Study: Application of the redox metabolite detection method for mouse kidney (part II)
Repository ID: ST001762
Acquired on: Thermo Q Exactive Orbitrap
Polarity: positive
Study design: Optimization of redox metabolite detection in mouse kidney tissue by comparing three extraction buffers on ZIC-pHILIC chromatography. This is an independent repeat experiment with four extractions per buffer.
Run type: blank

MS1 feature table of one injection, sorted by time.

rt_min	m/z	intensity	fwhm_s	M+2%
0.24	115.112	3.4e4	13	-
0.24	145.122	3.3e4	24	-
0.24	452.394	3.2e4	30	-
0.31	186.952	3.2e4	22	-
0.31	170.117	3.0e4	13	-
0.34	127.086	3.1e4	19	-
0.39	105.954	2.8e4	7	-
0.39	294.263	2.7e4	16	-
0.41	422.384	3.1e4	27	-
0.41	510.312	3.0e4	7	-
0.41	410.186	3.0e4	10	-
0.44	193.122	3.3e4	27	-
0.49	292.284	3.1e4	27	-
0.49	83.060	2.7e4	19	-
0.49	200.128	2.6e4	15	-
0.51	521.489	3.4e4	9	-
0.51	169.086	2.6e4	10	-
0.54	797.741	3.2e4	24	-
0.61	344.227	3.0e4	16	-
0.61	187.144	2.6e4	13	-
0.66	865.803	2.8e4	10	-
0.71	809.740	2.4e4	20	-
0.74	163.112	3.3e4	61	-
0.74	234.134	2.8e4	9	-
0.76	410.186	3.2e4	60	-
0.76	202.921	3.0e4	14	-
0.76	792.705	2.4e4	15	-
0.79	309.227	3.2e4	21	-
0.79	160.901	2.8e4	10	-
0.81	262.165	3.1e4	15	-
0.81	129.102	2.9e4	17	-
0.84	284.149	3.4e4	33	-
0.84	162.929	3.3e4	30	-
0.84	242.284	2.9e4	21	-
0.84	657.585	2.9e4	9	-
0.84	316.284	2.8e4	21	-
0.84	170.129	2.6e4	11	-
0.89	388.342	3.1e4	9	-
0.89	305.303	3.0e4	24	-
0.89	231.123	2.5e4	9	-
0.94	290.268	3.3e4	44	-
0.94	221.074	2.9e4	12	-
0.94	766.691	2.8e4	8	-
0.96	200.128	2.9e4	24	-
0.96	408.368	2.9e4	7	-
0.96	340.882	2.8e4	12	-
0.96	121.065	2.7e4	27	-
0.96	239.128	2.4e4	13	-
0.99	199.123	3.3e4	17	-
0.99	292.284	3.2e4	17	-
0.99	447.396	2.7e4	7	-
0.99	382.876	2.4e4	9	-
0.99	708.511	2.4e4	10	-
1.01	234.134	3.4e4	10	-
1.01	183.138	3.2e4	21	-
1.01	290.884	3.1e4	24	-
1.01	654.566	2.9e4	17	-
1.06	217.154	2.5e4	28	-
1.09	237.225	3.3e4	15	-
1.09	296.243	3.3e4	52	-
1.09	795.725	3.2e4	15	-
1.09	580.322	3.0e4	9	-
1.09	359.196	2.7e4	15	-
1.09	318.153	2.7e4	42	-
1.11	183.101	3.1e4	9	-
1.14	809.740	2.8e4	16	-
1.14	257.222	2.8e4	15	-
1.14	262.165	2.7e4	31	-
1.14	866.812	2.5e4	13	-
1.16	280.104	3.4e4	51	-
1.16	118.123	2.8e4	18	-
1.16	282.888	2.7e4	13	-
1.19	229.216	3.0e4	35	-
1.19	222.112	2.9e4	23	-
1.24	367.296	3.3e4	33	-
1.24	272.258	2.9e4	15	-
1.26	400.306	3.2e4	63	-
1.26	292.284	3.1e4	25	-
1.29	231.206	3.3e4	23	-
1.29	339.312	3.1e4	30	-
1.29	181.122	2.7e4	28	-
1.31	926.814	3.2e4	19	-
1.34	202.921	2.8e4	25	-
1.34	476.199	2.7e4	15	-
1.36	792.706	3.2e4	13	-
1.36	388.342	3.1e4	16	-
1.36	740.675	3.1e4	18	-
1.36	220.177	3.0e4	15	-
1.36	125.107	3.0e4	16	-
1.36	122.060	2.9e4	13	-
1.36	237.225	2.9e4	18	-
1.39	209.165	3.3e4	25	-
1.39	203.143	3.0e4	21	-
1.39	371.101	2.8e4	13	-
1.39	242.284	2.4e4	13	-
1.44	863.787	3.3e4	15	-
1.44	229.216	3.2e4	9	-
1.44	865.803	3.1e4	35	-
1.44	212.149	2.7e4	14	-
1.46	392.168	3.2e4	21	-
1.49	99.055	3.1e4	24	-
1.49	240.180	3.1e4	40	-
1.51	366.874	3.3e4	16	-
1.54	305.268	3.2e4	16	-
1.56	154.086	3.3e4	81	-
1.56	306.181	2.4e4	13	-
1.56	332.999	2.3e4	9	-
1.59	189.123	2.7e4	16	-
1.59	107.070	2.6e4	27	-
1.59	249.206	2.4e4	13	-
1.61	471.105	3.3e4	15	-
1.61	601.523	3.3e4	42	-
1.61	797.740	3.2e4	28	-
1.61	149.060	3.0e4	18	-
1.61	173.136	2.9e4	21	-
1.61	422.338	2.9e4	7	-
1.61	187.144	2.7e4	18	-
1.61	346.310	2.6e4	16	-
1.61	382.877	2.6e4	28	-
1.64	892.830	3.3e4	10	-
1.64	222.112	3.3e4	37	-
1.64	117.066	3.2e4	25	-
1.64	510.312	2.4e4	13	-
1.66	253.191	3.3e4	18	-
1.66	289.273	2.3e4	16	-
1.69	193.122	3.0e4	21	-
1.69	370.432	2.7e4	22	-
1.71	533.386	3.1e4	75	-
1.71	191.128	2.9e4	18	-
1.71	577.413	2.7e4	12	-
1.76	890.815	3.2e4	25	-
1.76	234.134	3.1e4	15	-
1.76	283.165	2.9e4	15	-
1.76	556.441	2.5e4	13	-
1.81	124.039	3.2e4	19	-
1.81	195.088	2.5e4	15	-
1.81	338.884	2.4e4	15	-
1.84	708.511	2.9e4	12	-
1.84	314.146	2.9e4	22	-
1.86	202.921	2.7e4	16	-
1.89	408.368	3.1e4	13	-
1.94	242.222	3.3e4	48	-
1.94	223.096	2.8e4	16	-
1.96	426.884	2.3e4	13	-
1.99	447.396	3.4e4	42	-
1.99	99.055	3.2e4	19	-
1.99	766.691	3.0e4	9	-
1.99	200.128	2.2e4	9	-
2.01	388.342	3.4e4	33	-
2.01	359.196	3.3e4	58	-
2.01	220.182	3.3e4	18	-
2.01	229.216	3.2e4	13	-
2.01	272.258	3.0e4	10	-
2.01	91.054	2.6e4	22	-
2.06	332.005	2.9e4	24	-
2.11	199.123	3.3e4	43	-
2.11	322.237	2.7e4	15	-
2.14	187.144	2.7e4	27	-
2.19	654.566	3.3e4	18	-
2.19	193.159	3.1e4	21	-
2.19	142.086	3.1e4	18	-
2.19	314.146	3.0e4	25	-
2.21	181.122	3.4e4	31	-
2.21	289.248	3.2e4	19	-
2.24	137.046	3.2e4	46	-
2.24	315.253	2.8e4	21	-
2.26	214.253	3.3e4	40	-
2.26	285.181	3.2e4	10	-
2.26	294.263	3.1e4	69	-
2.26	274.257	2.9e4	36	-
2.26	116.070	2.8e4	15	-
2.29	360.977	3.3e4	28	-
2.29	512.416	3.1e4	33	-
2.31	262.165	2.9e4	46	-
2.31	337.143	2.9e4	15	-
2.34	305.303	2.8e4	21	-
2.36	275.258	2.7e4	13	-
2.39	283.165	3.2e4	27	-
2.39	256.165	3.1e4	13	-
2.39	171.185	3.1e4	21	-
2.39	289.273	2.9e4	13	-
2.39	232.154	2.6e4	15	-
2.44	260.149	2.5e4	19	-
2.46	248.185	3.0e4	12	-
2.46	145.122	2.7e4	16	-
2.46	332.005	2.4e4	12	-
2.46	193.159	2.4e4	13	-
2.49	99.055	2.6e4	16	-
2.51	142.086	3.3e4	48	-
2.54	127.087	3.3e4	42	-
2.54	253.191	2.6e4	34	-
2.56	156.102	3.2e4	88	-
2.56	342.300	2.9e4	15	-
2.56	147.984	2.9e4	6	-
2.56	91.054	2.8e4	16	-
2.56	203.143	2.7e4	11	-
2.59	186.196	3.0e4	30	-
2.61	448.349	2.6e4	11	-
2.64	116.071	3.1e4	22	-
2.64	292.284	2.8e4	12	-
